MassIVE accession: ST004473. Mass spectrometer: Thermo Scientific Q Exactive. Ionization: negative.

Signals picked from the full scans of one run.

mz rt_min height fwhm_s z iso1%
99.926 10.29 1.4e5 14 - -
160.089 10.29 1.1e5 9 - -
114.934 10.29 9.2e4 13 - -
283.142 10.29 5.7e4 9 - -
221.093 10.29 3.9e4 9 - -
173.082 10.31 1.9e5 9 - -
136.892 10.31 1.7e5 14 - -
147.986 10.31 1.2e5 16 - -
135.895 10.31 6.3e4 13 - -
287.065 10.31 4.7e4 9 - -
148.101 10.34 1.1e5 14 - -
204.913 10.34 4.8e4 43 - -
235.073 10.36 1.8e5 10 - -
432.084 10.36 5.0e4 11 - -
122.072 10.39 7.5e4 7 - -
166.062 10.39 5.9e4 11 - -
313.120 10.41 2.6e5 10 1 17
145.014 10.43 1.5e5 14 - -
235.954 10.43 1.5e5 29 - -
72.993 10.43 9.4e4 103 - -
236.953 10.43 8.7e4 29 - -
124.007 10.46 3.6e5 6 - -
281.108 10.48 2.3e5 14 1 17
279.992 10.48 8.4e4 10 - -
251.097 10.48 6.9e4 14 - -
198.954 10.48 6.2e4 80 - -
200.174 10.48 4.4e4 74 - -
181.064 10.50 3.5e5 14 1 14
107.050 10.50 2.1e5 16 - -
354.032 10.50 1.8e5 14 - -
406.108 10.50 1.2e5 16 - -
216.043 10.50 1.1e5 11 - -
117.035 10.50 1.1e5 11 - -
249.981 10.50 6.1e4 13 - -
358.025 10.50 5.9e4 13 - -
133.053 10.50 5.7e4 11 - -
236.002 10.50 5.5e4 9 - -
236.024 10.50 4.6e4 17 - -
136.077 10.50 4.1e4 13 - -
178.984 10.50 3.8e4 27 - -
218.040 10.50 3.7e4 10 - -
296.008 10.50 3.7e4 13 - -
586.179 10.53 4.2e5 11 1 31
399.097 10.53 2.6e5 11 1 18
276.055 10.53 1.7e5 13 - -
356.029 10.53 1.5e5 13 - -
789.235 10.53 1.4e5 13 1 41
134.061 10.53 1.3e5 14 - -
441.081 10.53 9.3e4 16 1 28
417.061 10.53 9.0e4 7 - -
278.044 10.53 9.0e4 19 - -
162.056 10.53 8.0e4 16 - -
218.023 10.53 7.4e4 21 - -
602.152 10.53 5.6e4 11 - -
115.921 10.53 5.4e4 13 - -
278.035 10.53 3.8e4 16 - -
238.025 10.55 3.7e5 19 1 10
608.160 10.55 8.2e4 17 1 32
156.999 10.55 6.2e4 107 - -
102.064 10.55 3.9e4 92 - -
366.150 10.55 3.7e4 11 - -
208.935 10.57 7.6e4 24 - -
421.079 10.57 7.0e4 19 - -
248.973 10.57 6.8e4 111 - -
137.987 10.57 3.6e4 20 - -
278.001 10.60 1.1e5 21 - -
427.087 10.60 9.6e4 26 1 30
186.104 10.60 6.8e4 102 - -
468.100 10.60 6.4e4 17 - -
250.982 10.60 4.5e4 17 - -
196.994 10.62 1.6e5 37 - -
344.073 10.62 9.0e4 28 1 19
180.993 10.62 4.4e4 14 - -
156.005 10.62 4.3e4 85 - -
487.108 10.62 3.8e4 21 - -
284.052 10.67 2.5e5 35 - -
245.043 10.67 1.3e5 9 - -
115.004 10.67 5.7e4 17 - -
176.984 10.72 8.7e4 68 - -
420.105 10.72 7.0e4 14 - -
96.977 10.74 1.7e5 74 - -
308.013 10.74 1.6e5 30 - -
159.066 10.74 7.1e4 30 - -
232.979 10.74 5.5e4 73 - -
173.958 10.74 5.3e4 24 - -
560.166 10.74 4.2e4 11 - -
379.092 10.77 6.8e4 11 - -
348.006 10.77 6.0e4 34 - -
260.007 10.77 5.6e4 37 - -
119.947 10.79 8.1e4 58 - -
397.102 10.79 4.5e4 8 - -
242.041 10.81 1.3e5 25 - -
130.061 10.81 1.1e5 114 - -
175.985 10.81 4.9e4 14 - -
94.951 10.84 7.2e4 61 - -
534.152 10.84 6.4e4 20 - -
121.014 10.84 6.3e4 64 - -
213.015 10.84 5.7e4 28 - -
319.128 10.84 5.3e4 10 - -
324.044 10.84 4.5e4 20 - -
